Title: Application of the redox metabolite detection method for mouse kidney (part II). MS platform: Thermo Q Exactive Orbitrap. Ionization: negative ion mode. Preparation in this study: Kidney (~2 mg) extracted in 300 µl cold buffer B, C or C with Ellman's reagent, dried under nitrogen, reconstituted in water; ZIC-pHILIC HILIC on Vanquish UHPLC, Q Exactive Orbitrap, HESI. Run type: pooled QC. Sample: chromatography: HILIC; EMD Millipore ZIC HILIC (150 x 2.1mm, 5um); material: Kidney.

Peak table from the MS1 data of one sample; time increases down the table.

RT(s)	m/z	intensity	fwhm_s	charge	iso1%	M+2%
985	73.029	3.6e5	193	-	-	-
985	91.040	1.0e5	133	-	-	-
989	100.986	7.6e5	10	-	-	-
991	84.009	6.0e5	51	-	-	-
991	406.903	2.5e5	208	-	-	-
992	115.076	5.3e5	4	-	-	-
994	94.993	5.3e5	132	-	-	-
995	89.024	3.8e5	37	-	-	-
995	414.845	8.2e4	19	-	-	-
997	169.087	1.0e5	75	-	-	-
1000	100.986	8.0e5	7	-	-	-
1004	121.029	6.2e5	9	-	-	-
1004	90.971	5.3e5	21	-	-	-
1004	395.969	1.5e5	27	-	-	-
1006	91.022	8.8e5	10	-	-	-
1006	94.993	6.2e5	15	-	-	-
1010	100.986	8.1e5	6	-	-	-
1012	396.960	8.8e4	24	-	-	-
1016	91.022	8.3e5	16	-	-	-
1018	74.994	1.4e5	163	-	-	-
1021	115.076	5.5e5	9	-	-	-
1028	117.929	9.1e5	66	-	-	-
1028	90.971	5.0e5	12	-	-	-
1031	94.993	7.2e5	36	-	-	-
1033	100.986	7.3e5	7	-	-	-
1033	115.076	6.6e5	51	-	-	-
1043	328.925	5.7e5	244	-	-	-
1048	392.863	7.9e4	21	-	-	-
1049	100.986	8.0e5	16	-	-	-
1049	90.971	4.9e5	24	-	-	-
1049	96.970	2.4e5	117	-	-	-
1051	169.087	9.4e4	28	-	-	-
1052	91.022	7.7e5	6	-	-	-
1057	94.993	7.9e5	6	-	-	-
1058	84.009	7.5e5	31	-	-	-
1061	91.022	8.0e5	10	-	-	-
1061	156.908	2.4e5	46	-	-	-
1061	158.909	8.2e4	33	-	-	-
1063	160.910	8.6e4	31	-	-	-
1063	146.025	8.2e4	28	-	-	-
1064	121.029	5.9e5	10	-	-	-
1069	100.986	8.3e5	10	-	-	-
1070	91.022	8.4e5	6	-	-	-
1072	90.971	5.1e5	103	-	-	-
1072	135.971	3.2e5	138	-	-	-
1076	94.993	8.1e5	24	-	-	-
1078	121.029	6.0e5	12	-	-	-
1078	96.977	1.3e5	84	-	-	-
1079	91.022	7.9e5	9	-	-	-
1081	115.076	5.9e5	9	-	-	-
1084	121.029	5.7e5	6	-	-	-
1088	84.009	6.1e5	6	-	-	-
1088	115.076	5.7e5	6	-	-	-
1090	154.960	1.7e5	169	-	-	-
1091	117.929	7.1e5	69	-	-	-
1091	250.947	6.2e5	202	-	-	-
1091	314.886	2.8e5	238	-	-	-
1091	332.896	1.1e5	129	-	-	-
1091	251.947	8.8e4	21	-	-	-
1094	329.924	1.2e5	36	-	-	-
1097	121.029	6.6e5	19	-	-	-
1097	73.029	3.0e5	10	-	-	-
1097	354.879	2.0e5	160	-	-	-
1099	115.076	6.0e5	10	-	-	-
1103	172.970	4.6e5	211	-	-	-
1103	254.919	4.2e5	181	-	-	-
1105	100.986	8.8e5	9	-	-	-
1111	94.993	8.8e5	18	-	-	-
1114	115.076	6.2e5	13	-	-	-
1115	100.986	9.2e5	7	-	-	-
1118	91.022	7.8e5	9	-	-	-
1124	100.986	9.5e5	7	-	-	-
1125	91.022	8.3e5	6	-	-	-
1127	121.029	6.1e5	22	-	-	-
1128	94.993	9.0e5	22	-	-	-
1134	91.022	8.5e5	9	-	-	-
1137	376.861	1.7e5	78	-	-	-
1137	276.901	1.0e5	66	-	-	-
1137	336.868	9.8e4	84	1	22	-
1139	121.029	6.0e5	7	-	-	-
1142	94.993	8.9e5	12	-	-	-
1142	194.952	2.4e5	145	-	-	-
1142	262.907	2.1e5	96	-	-	-
1142	294.912	1.5e5	73	-	-	-
1142	244.906	1.4e5	27	-	-	-
1143	121.029	6.0e5	7	-	-	-
1143	222.915	3.7e5	384	-	-	-
1143	204.913	1.9e5	387	-	-	-
1148	146.966	1.6e5	37	-	-	-
1148	234.945	1.4e5	45	-	-	-
1148	300.916	1.1e5	13	-	-	-
1149	115.076	6.5e5	15	-	-	-
1149	350.870	9.3e4	24	-	-	-
1149	355.879	8.8e4	9	-	-	-
1149	352.894	8.4e4	28	-	-	-
1151	328.879	2.2e5	25	-	-	-
1151	382.866	1.1e5	9	-	-	-
1152	394.851	1.6e5	18	-	-	-
1152	434.843	1.5e5	15	-	-	-
1152	388.865	1.3e5	6	2	25	-
1152	335.883	1.1e5	4	-	-	-
1152	258.909	9.2e4	5	-	-	-
1152	338.885	9.2e4	6	-	-	-
1152	441.846	9.1e4	4	-	-	-
1152	500.814	8.8e4	15	1	29	37
1154	291.895	1.9e5	12	-	-	-
1154	311.891	1.8e5	11	-	-	-
1154	306.921	1.6e5	48	-	-	-
1154	310.878	1.0e5	37	-	-	-
1154	416.842	9.3e4	16	-	-	-
1155	94.993	9.6e5	51	-	-	-
1155	344.877	1.8e5	13	-	-	-
1155	318.888	8.9e4	9	-	-	-
1157	91.022	9.3e5	15	-	-	-
1157	372.893	1.8e5	39	-	-	-
1157	397.859	1.8e5	20	-	-	-
1157	417.855	1.4e5	6	-	-	-
1157	556.807	1.3e5	14	-	-	-
1157	391.867	1.2e5	7	-	-	-
1157	170.028	9.1e4	160	-	-	-
1157	373.885	8.6e4	4	-	-	-
1157	409.867	8.5e4	17	-	-	-
1158	364.873	1.7e5	12	-	-	-
1158	450.841	1.7e5	7	-	-	-
1158	576.803	1.2e5	27	-	-	-
1158	303.902	9.3e4	12	-	-	-
1158	356.885	9.0e4	12	-	-	-
1160	333.898	1.5e5	6	-	-	-
1160	389.871	1.0e5	10	-	-	-
1161	452.852	1.0e5	6	-	-	-
1161	470.838	9.8e4	9	-	-	-
1161	472.849	9.5e4	4	-	-	-
1161	641.778	8.0e4	4	-	-	-
1163	505.834	1.7e5	20	-	-	-
1163	558.818	1.0e5	33	-	-	-
1163	384.876	1.0e5	12	-	-	-
1163	629.786	9.7e4	12	-	-	-
1163	662.772	9.1e4	11	-	-	-
1163	694.765	8.7e4	8	-	-	-
1164	120.972	4.4e5	230	-	-	-
1164	613.300	1.3e5	36	-	-	-
1164	873.381	1.2e5	7	-	-	-
1164	503.823	1.1e5	6	-	-	-
1164	609.790	1.0e5	9	-	-	-
1164	355.873	9.0e4	4	-	-	-
1166	478.858	1.2e5	25	-	-	-
1166	682.771	1.0e5	31	-	-	-
1166	523.819	9.4e4	8	-	-	-
1166	578.815	8.4e4	10	-	-	-
1167	788.739	1.2e5	9	1	64	-
1167	185.155	1.2e5	440	-	-	-
1167	127.040	1.1e5	13	-	-	-
1167	611.801	1.1e5	13	-	-	-
1167	169.087	9.7e4	81	-	-	-
1167	894.702	9.3e4	13	-	-	-
1167	644.787	8.5e4	25	1	62	-
1167	178.975	8.0e4	7	-	-	-
1169	335.899	1.7e5	9	-	-	-
1169	772.249	1.3e5	18	-	-	-
1169	155.108	1.2e5	27	-	-	-
1169	874.704	1.0e5	6	-	-	-
1169	442.865	8.6e4	7	-	-	-
1169	355.873	8.2e4	4	-	-	-
1169	462.849	8.0e4	16	-	-	-
1169	693.764	8.0e4	4	-	-	-
1170	633.296	1.4e5	30	-	-	-
1170	366.885	1.4e5	6	-	-	-
1170	898.209	1.3e5	6	-	-	-
1170	547.827	1.0e5	4	-	-	-
1170	580.813	9.0e4	12	-	-	-
1172	877.712	4.5e5	33	-	-	-
1172	696.773	1.5e5	26	1	58	-
1172	419.867	1.4e5	16	-	-	-
1172	825.230	1.3e5	16	-	-	-
1172	845.727	1.2e5	9	-	-	-
1172	149.097	1.1e5	19	-	-	-
1172	141.981	8.7e4	31	-	-	-
1173	970.686	2.3e5	34	-	-	-
1173	335.899	2.1e5	22	-	-	-
1173	931.696	1.5e5	15	-	-	-
1173	951.191	1.3e5	10	2	59	-
1173	664.783	8.0e4	37	-	-	-
1175	950.691	3.4e5	24	-	-	-
1175	758.757	9.8e4	19	-	-	-
1175	439.863	9.7e4	15	-	-	-
1175	767.750	9.5e4	7	-	-	-
1175	199.000	8.7e4	10	-	-	-
1176	632.794	8.1e5	34	-	-	-
1176	685.778	7.8e5	36	1	13	-
1176	546.824	6.8e5	42	-	-	-
1176	771.747	6.7e5	31	1	16	-
1176	844.727	4.9e5	31	-	-	-
1176	200.957	2.9e5	61	-	-	-
1176	895.372	2.5e5	22	-	-	-
1176	401.370	2.2e5	21	-	-	-
1176	453.850	2.0e5	38	-	-	-
1176	878.213	1.5e5	12	-	-	-
1176	237.124	1.4e5	10	-	-	-
1176	336.900	1.1e5	22	-	-	-
1176	122.963	1.1e5	6	-	-	-
1176	142.982	9.7e4	22	-	-	-
1176	366.884	9.0e4	4	-	-	-
1178	738.759	7.0e5	33	-	-	-
1178	791.743	5.5e5	31	1	12	-
1178	908.706	3.4e5	27	-	-	-
1178	860.051	2.4e5	31	-	-	-
1178	838.061	2.4e5	25	-	-	-
1178	732.094	2.1e5	21	-	-	-
1178	102.990	2.0e5	34	-	-	-
1178	560.818	1.2e5	8	-	-	-
1178	931.026	9.7e4	6	-	-	-
1178	180.958	9.0e4	13	-	-	-
1179	579.811	6.2e5	30	-	-	-
1179	96.988	5.8e5	33	-	-	-
1179	314.900	2.7e5	6	-	-	-
1179	266.929	2.2e5	58	-	-	-
1179	229.935	2.0e5	33	-	-	-
1179	123.971	2.0e5	31	-	-	-
1179	767.417	1.8e5	27	-	-	-
1179	526.827	1.7e5	18	-	-	-
1179	484.850	1.5e5	28	-	-	-
1179	931.194	1.2e5	24	-	-	-
1179	719.766	1.2e5	16	-	-	-
1179	674.781	8.9e4	4	-	-	-
1181	897.708	5.2e5	33	-	-	-
1181	966.016	3.0e5	12	-	-	-
1181	944.026	2.4e5	21	-	-	-
1181	666.282	1.6e5	30	-	-	-
1181	295.907	1.5e5	32	-	-	-
1181	124.972	1.2e5	33	-	-	-
1181	208.954	8.6e4	30	-	-	-
1181	409.867	8.5e4	4	-	-	-
1181	384.876	8.2e4	3	-	-	-
1182	348.387	2.5e5	18	2	61	-
1182	272.921	1.7e5	19	-	-	-
1182	580.313	1.6e5	3	-	-	-
1182	792.245	1.4e5	13	-	-	-
1182	100.989	1.4e5	10	-	-	-
1182	507.835	8.7e4	39	-	-	-
1184	559.815	6.4e5	38	-	-	-
1184	613.801	1.7e5	37	-	-	-
1184	979.346	1.4e5	10	-	-	-
1184	686.280	1.3e5	30	1	11	-
1184	878.711	1.1e5	21	-	-	-
1184	633.797	1.0e5	21	-	-	-
1184	171.960	9.9e4	24	-	-	-
1185	665.780	7.9e5	36	1	10	-
1185	983.676	3.8e5	27	-	-	-
1185	789.407	2.6e5	13	-	-	-
1185	873.382	2.3e5	19	-	-	-
1185	134.986	1.7e5	72	-	-	-
1185	652.791	1.4e5	37	-	-	-
1185	262.153	1.4e5	5	-	-	-
1185	739.262	1.2e5	28	2	71	-
1185	845.228	9.4e4	16	-	-	-
1185	204.970	8.3e4	6	-	-	-
1185	75.045	8.1e4	33	-	-	-
1187	115.076	6.8e5	34	-	-	-
1187	368.384	2.6e5	18	2	63	-
1187	754.087	2.4e5	15	-	-	-
1187	246.942	2.1e5	13	-	-	-
1187	802.739	2.1e5	28	-	-	-
1187	898.209	1.6e5	7	-	-	-
1187	654.788	1.5e5	9	1	26	-
1187	864.720	1.5e5	15	-	-	-
1187	230.936	1.4e5	28	-	-	-
1187	101.981	1.2e5	27	-	-	-
1187	178.975	1.0e5	7	-	-	-
1187	591.803	9.1e4	4	-	-	-
1187	767.750	9.0e4	6	-	-	-
1187	135.030	8.1e4	6	-	-	-
1188	101.989	2.4e5	37	-	-	-
1188	683.442	2.4e5	21	-	-	-
1188	825.731	2.0e5	33	-	-	-
1188	560.317	1.2e5	21	-	-	-
1188	100.982	1.2e5	9	-	-	-
1188	772.249	1.1e5	13	2	122	-
1188	800.730	9.0e4	16	-	-	-
1188	450.841	7.9e4	15	-	-	-
1190	121.029	6.6e5	81	-	-	-
1190	441.864	1.4e5	18	-	-	-
1190	185.971	1.0e5	19	-	-	-
1190	895.706	9.3e4	9	-	-	-
1191	438.865	1.2e5	4	-	-	-
1191	991.663	1.2e5	15	-	-	-
1191	100.002	1.1e5	28	-	-	-
1191	213.143	9.3e4	27	-	-	-
1191	150.002	8.9e4	10	-	-	-
1193	538.820	1.1e5	6	-	-	-
1194	852.715	1.6e5	9	-	-	-
1194	386.881	1.5e5	9	-	-	-
1194	799.730	1.4e5	7	-	-	-
1194	100.989	1.0e5	7	-	-	-
1194	938.679	9.7e4	13	-	-	-
1194	439.863	7.9e4	6	-	-	-
1196	138.941	6.0e5	7	-	-	-
1196	673.769	2.8e5	8	1	16	-
1196	693.765	2.0e5	8	-	-	-
1196	746.747	1.7e5	10	-	-	-
1196	905.694	1.4e5	9	-	-	-
1196	958.677	1.1e5	9	-	-	-
1196	118.927	7.9e4	24	-	-	-
1197	587.798	2.2e5	8	-	-	-
1197	726.750	1.8e5	10	-	-	-
1197	640.781	1.8e5	12	-	-	-
1197	885.698	1.7e5	9	-	-	-
1197	567.802	1.7e5	10	-	-	-
1197	779.734	1.6e5	10	-	-	-
1197	754.735	1.4e5	6	-	-	-
1197	832.715	1.1e5	9	-	-	-
1197	461.837	1.0e5	8	-	-	-
1197	100.982	9.5e4	9	-	-	-
1198	620.785	2.2e5	9	-	-	-
1199	408.855	5.1e5	9	1	20	-
1199	355.873	4.6e5	10	1	17	-
1199	840.704	4.0e5	9	-	-	-
1199	946.669	2.6e5	10	-	-	-
1199	701.752	1.7e5	6	-	-	-
1199	648.768	1.3e5	7	-	-	-
1199	409.357	9.2e4	6	-	-	-
1200	628.772	3.9e5	9	1	20	8
1200	595.785	1.4e5	7	1	33	-
1200	575.789	1.1e5	6	-	-	-
1200	456.834	5.1e5	10	1	6	-
1200	375.869	4.2e5	8	1	19	-
1200	522.806	4.0e5	9	1	6	7
1200	562.799	2.8e5	9	-	-	-
1200	734.737	2.1e5	9	-	-	-
1200	681.756	1.3e5	6	-	-	-
1200	689.742	1.3e5	7	-	-	-
1200	656.755	1.0e5	6	1	46	-
1202	350.870	8.8e5	10	1	4	4
1202	72.970	7.7e5	7	-	-	-
1202	363.860	2.7e5	8	1	16	-
1202	856.677	2.1e5	6	-	-	-
1202	603.772	1.7e5	4	1	22	-
1202	611.761	1.2e5	6	1	47	-
1202	978.617	1.1e5	6	-	-	-
1202	636.759	1.1e5	6	1	36	-
1202	405.846	8.6e4	4	-	-	-
1202	328.888	7.9e4	4	-	-	-
1203	644.746	2.0e5	7	-	-	-
1203	310.877	9.2e5	12	1	3	1
1203	472.808	2.6e5	9	-	-	-
1203	383.856	2.1e5	7	-	-	-
1203	424.829	2.0e5	7	1	44	-
1203	578.774	1.8e5	7	1	17	28
1203	750.713	1.7e5	7	-	-	-
1203	872.651	1.4e5	6	-	-	-
1203	766.686	1.1e5	7	-	-	-
1204	538.779	2.4e5	8	-	-	-
1204	660.720	1.6e5	7	-	-	-
1205	94.993	7.7e5	13	-	-	-
1205	432.816	5.7e5	8	1	10	10
1205	371.847	1.1e5	9	1	32	-
1205	782.660	9.9e4	7	-	-	-
1205	391.843	8.8e4	5	-	-	-
1206	554.755	2.4e5	6	-	-	-
1206	366.844	5.7e5	9	1	4	12
1206	488.782	2.3e5	9	1	12	26
1206	594.747	1.4e5	7	1	9	33
1206	440.803	1.3e5	6	-	-	-
1206	222.924	1.3e5	15	-	-	-
1206	676.696	1.2e5	5	1	20	31
1206	627.735	9.2e4	4	1	45	-
1208	448.790	4.7e5	9	1	9	16
1208	200.942	4.2e5	21	-	-	-
1208	570.729	1.8e5	8	-	-	-
1208	610.723	9.5e4	7	1	21	49
1208	798.634	8.2e4	7	-	-	-
1209	326.851	7.6e5	10	1	5	17
1209	692.669	9.4e4	6	1	31	59
1209	156.952	6.6e5	24	-	-	-
1209	182.931	5.9e5	28	-	-	-
1209	382.818	5.0e5	9	1	5	23
1209	464.764	3.9e5	10	1	12	38
1209	504.756	1.9e5	7	-	-	-
1209	344.823	1.4e5	12	-	-	-
1209	216.931	1.1e5	16	-	-	-
1209	814.608	9.5e4	6	-	-	-
1209	304.869	8.9e4	12	-	-	-
1211	708.643	8.2e4	9	-	-	-
1212	586.703	1.6e5	9	-	-	-
1212	564.721	8.7e4	10	-	-	-
1212	342.826	6.7e5	12	1	3	-
1212	398.792	4.7e5	12	1	6	30
1212	140.940	1.9e5	31	-	-	-
1212	520.730	1.6e5	9	-	-	-
1212	298.877	8.0e4	11	-	-	-
1213	222.885	3.7e5	22	-	-	-
1214	602.676	1.5e5	9	1	18	46
1214	862.531	9.8e4	6	-	-	-
1215	480.737	3.6e5	13	-	-	-
1215	618.652	1.3e5	17	-	-	-
1215	580.695	1.7e5	10	-	-	-
1215	482.735	1.4e5	14	-	-	-
1215	740.590	9.2e4	6	-	-	-
1215	147.030	7.9e4	22	-	-	-
1217	116.964	8.8e4	6	-	-	-
1217	878.504	8.1e4	6	-	-	-
